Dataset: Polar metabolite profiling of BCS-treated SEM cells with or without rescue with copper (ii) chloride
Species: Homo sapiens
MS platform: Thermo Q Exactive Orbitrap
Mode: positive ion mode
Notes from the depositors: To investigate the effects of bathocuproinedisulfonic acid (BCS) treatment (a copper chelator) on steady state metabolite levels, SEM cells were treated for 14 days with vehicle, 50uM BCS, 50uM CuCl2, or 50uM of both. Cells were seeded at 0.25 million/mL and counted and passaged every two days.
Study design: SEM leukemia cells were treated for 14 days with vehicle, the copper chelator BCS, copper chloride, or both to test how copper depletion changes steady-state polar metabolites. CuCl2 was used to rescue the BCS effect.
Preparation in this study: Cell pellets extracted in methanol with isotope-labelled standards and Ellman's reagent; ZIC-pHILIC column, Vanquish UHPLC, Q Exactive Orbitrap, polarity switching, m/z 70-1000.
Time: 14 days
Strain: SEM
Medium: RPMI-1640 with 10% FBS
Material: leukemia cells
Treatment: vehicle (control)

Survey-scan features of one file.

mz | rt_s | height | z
312.125 | 209 | 1.1e5 | -
532.014 | 211 | 5.1e5 | 1
502.243 | 211 | 2.4e5 | -
368.089 | 211 | 2.1e5 | -
172.054 | 211 | 2.0e5 | -
186.089 | 211 | 1.8e5 | -
120.067 | 211 | 1.8e5 | -
157.043 | 211 | 1.7e5 | -
245.065 | 211 | 1.6e5 | -
102.068 | 211 | 1.3e5 | -
124.039 | 211 | 1.3e5 | -
269.065 | 211 | 1.0e5 | -
155.027 | 211 | 1.0e5 | -
326.105 | 211 | 1.0e5 | -
274.274 | 211 | 8.9e4 | -
126.066 | 211 | 8.7e4 | -
599.055 | 212 | 5.4e5 | 1
894.845 | 212 | 4.9e5 | -
474.008 | 212 | 1.9e5 | -
239.175 | 212 | 1.7e5 | -
536.166 | 212 | 1.6e5 | -
100.112 | 212 | 1.5e5 | -
223.071 | 212 | 1.4e5 | -
365.205 | 212 | 1.2e5 | -
216.196 | 212 | 1.0e5 | -
627.924 | 212 | 1.0e5 | -
177.054 | 212 | 9.1e4 | -
126.091 | 212 | 8.4e4 | -
72.044 | 212 | 8.3e4 | -
126.055 | 214 | 6.0e5 | -
529.014 | 214 | 4.9e5 | -
176.037 | 214 | 3.4e5 | -
134.060 | 214 | 2.0e5 | -
121.076 | 214 | 1.9e5 | -
100.063 | 214 | 1.9e5 | -
169.061 | 214 | 1.8e5 | -
97.652 | 214 | 1.5e5 | -
208.169 | 214 | 1.3e5 | -
175.123 | 214 | 1.2e5 | -
315.070 | 214 | 1.2e5 | -
193.061 | 214 | 1.2e5 | -
271.319 | 214 | 1.1e5 | -
211.140 | 214 | 1.1e5 | -
354.074 | 214 | 1.1e5 | -
522.252 | 214 | 1.1e5 | -
141.091 | 214 | 1.0e5 | -
749.615 | 214 | 1.0e5 | -
462.361 | 214 | 9.4e4 | -
122.060 | 214 | 9.2e4 | -
298.127 | 214 | 7.4e4 | -
905.889 | 215 | 4.7e5 | 1
144.065 | 215 | 2.9e5 | -
160.097 | 215 | 1.8e5 | -
259.092 | 215 | 1.7e5 | -
97.101 | 215 | 1.6e5 | -
184.108 | 215 | 1.4e5 | -
266.066 | 215 | 1.3e5 | -
158.081 | 215 | 1.3e5 | -
139.075 | 215 | 1.2e5 | -
273.072 | 215 | 1.1e5 | -
454.924 | 215 | 9.8e4 | -
121.039 | 215 | 9.3e4 | -
137.096 | 215 | 7.8e4 | -
211.096 | 215 | 7.7e4 | -
144.102 | 215 | 7.4e4 | -
198.112 | 215 | 6.8e4 | -
398.176 | 215 | 6.3e4 | -
175.053 | 216 | 2.3e5 | -
484.900 | 216 | 1.9e5 | -
448.231 | 216 | 1.9e5 | -
185.083 | 216 | 1.8e5 | -
254.084 | 216 | 1.5e5 | -
283.092 | 216 | 1.1e5 | -
174.112 | 216 | 1.1e5 | -
257.113 | 216 | 1.0e5 | -
226.159 | 216 | 9.7e4 | -
199.060 | 216 | 9.2e4 | -
131.034 | 218 | 7.4e5 | -
169.049 | 218 | 5.1e5 | -
523.955 | 218 | 4.6e5 | 1
150.055 | 218 | 3.1e5 | -
116.071 | 218 | 2.4e5 | -
165.066 | 218 | 2.0e5 | -
162.022 | 218 | 1.6e5 | -
235.007 | 218 | 1.3e5 | -
178.986 | 218 | 1.2e5 | -
113.023 | 218 | 1.2e5 | -
212.055 | 218 | 1.1e5 | -
503.246 | 218 | 1.0e5 | -
354.335 | 218 | 9.3e4 | -
434.333 | 218 | 9.0e4 | -
234.133 | 218 | 9.0e4 | -
228.123 | 218 | 8.7e4 | -
270.315 | 219 | 4.8e5 | -
125.107 | 219 | 1.5e5 | -
177.066 | 219 | 1.4e5 | -
422.976 | 219 | 1.3e5 | -
176.092 | 219 | 1.2e5 | -
151.112 | 219 | 1.1e5 | -
219.174 | 219 | 9.0e4 | -
